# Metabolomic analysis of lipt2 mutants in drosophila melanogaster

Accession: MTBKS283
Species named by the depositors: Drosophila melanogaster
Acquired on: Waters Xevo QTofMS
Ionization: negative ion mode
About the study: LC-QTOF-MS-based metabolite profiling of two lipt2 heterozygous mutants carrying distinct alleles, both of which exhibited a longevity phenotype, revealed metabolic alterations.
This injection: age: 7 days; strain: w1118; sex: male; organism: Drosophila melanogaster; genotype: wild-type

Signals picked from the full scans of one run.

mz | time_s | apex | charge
158.995 | 187 | 6.1e0 | -
142.309 | 187 | 3.0e0 | -
72.939 | 187 | 3.0e0 | -
60.018 | 189 | 6.1e0 | -
78.958 | 190 | 5.1e0 | -
142.021 | 191 | 1.4e1 | -
201.028 | 192 | 8.1e0 | -
89.025 | 193 | 6.1e0 | -
170.839 | 194 | 5.1e0 | -
91.002 | 194 | 3.0e0 | -
188.977 | 195 | 9.5e0 | -
118.917 | 195 | 8.1e0 | -
70.944 | 196 | 4.1e0 | -
91.007 | 200 | 2.0e0 | -
242.968 | 201 | 1.1e1 | -
158.995 | 203 | 6.1e0 | -
128.959 | 204 | 6.1e0 | -
114.057 | 204 | 4.1e0 | -
201.020 | 204 | 4.1e0 | -
172.835 | 205 | 1.0e1 | -
190.018 | 205 | 2.0e0 | -
206.985 | 206 | 6.4e0 | -
158.991 | 208 | 7.1e0 | -
60.020 | 209 | 8.1e0 | -
218.011 | 212 | 9.1e0 | -
105.020 | 213 | 5.1e0 | -
96.969 | 214 | 7.1e0 | -
143.027 | 214 | 3.0e0 | -
60.015 | 215 | 8.1e0 | -
74.938 | 215 | 2.0e0 | -
228.152 | 216 | 2.0e0 | -
89.027 | 218 | 7.1e0 | -
299.009 | 218 | 6.6e0 | -
93.032 | 220 | 4.1e0 | -
89.024 | 222 | 8.1e0 | -
218.015 | 223 | 1.3e1 | -
102.953 | 225 | 4.1e0 | -
299.006 | 227 | 5.1e0 | -
128.961 | 227 | 8.1e0 | -
244.959 | 228 | 6.1e0 | -
96.965 | 229 | 9.1e0 | -
118.921 | 230 | 5.1e0 | -
102.959 | 230 | 2.0e0 | -
218.002 | 231 | 8.1e0 | -
114.057 | 231 | 5.1e0 | -
228.161 | 234 | 5.1e0 | -
201.024 | 234 | 1.0e1 | -
73.029 | 234 | 4.1e0 | -
192.966 | 234 | 2.0e0 | -
242.965 | 235 | 1.2e1 | -
60.016 | 235 | 9.3e0 | -
117.020 | 236 | 8.1e0 | -
128.960 | 238 | 9.1e0 | -
60.019 | 238 | 7.1e0 | -
96.963 | 239 | 8.1e0 | -
125.040 | 239 | 6.1e0 | -
158.992 | 241 | 1.2e1 | -
128.957 | 241 | 5.1e0 | -
226.966 | 241 | 2.0e0 | -
201.947 | 243 | 3.0e0 | -
134.138 | 244 | 6.1e0 | -
745.111 | 245 | 9.1e0 | -
71.014 | 246 | 1.1e1 | -
89.024 | 246 | 9.1e0 | -
215.016 | 246 | 3.0e0 | -
96.960 | 246 | 7.1e0 | -
184.967 | 246 | 5.1e0 | -
142.020 | 247 | 1.0e1 | -
128.958 | 249 | 6.1e0 | -
240.969 | 250 | 1.5e1 | -
218.008 | 255 | 8.1e0 | -
101.024 | 257 | 7.0e0 | -
60.015 | 257 | 9.3e0 | -
96.042 | 258 | 2.0e0 | -
188.974 | 259 | 1.2e1 | -
120.037 | 259 | 3.0e0 | -
240.970 | 260 | 1.5e1 | -
128.965 | 260 | 7.1e0 | -
203.997 | 260 | 5.0e0 | -
141.357 | 260 | 3.0e0 | -
155.006 | 260 | 2.0e0 | -
96.964 | 260 | 8.1e0 | -
203.987 | 260 | 4.1e0 | -
118.920 | 261 | 3.6e0 | -
105.015 | 261 | 2.0e0 | -
89.021 | 262 | 6.3e0 | -
133.013 | 263 | 8.1e0 | -
244.963 | 265 | 6.4e0 | -
188.970 | 267 | 1.0e1 | -
158.986 | 267 | 9.1e0 | -
105.023 | 267 | 5.1e0 | -
89.028 | 267 | 4.1e0 | -
144.975 | 267 | 3.0e0 | -
232.982 | 267 | 5.1e0 | -
180.971 | 269 | 3.9e0 | -
99.007 | 270 | 4.1e0 | -
228.159 | 271 | 7.3e0 | -
232.993 | 271 | 1.3e1 | -
60.017 | 272 | 7.1e0 | -
142.017 | 273 | 8.1e0 | -
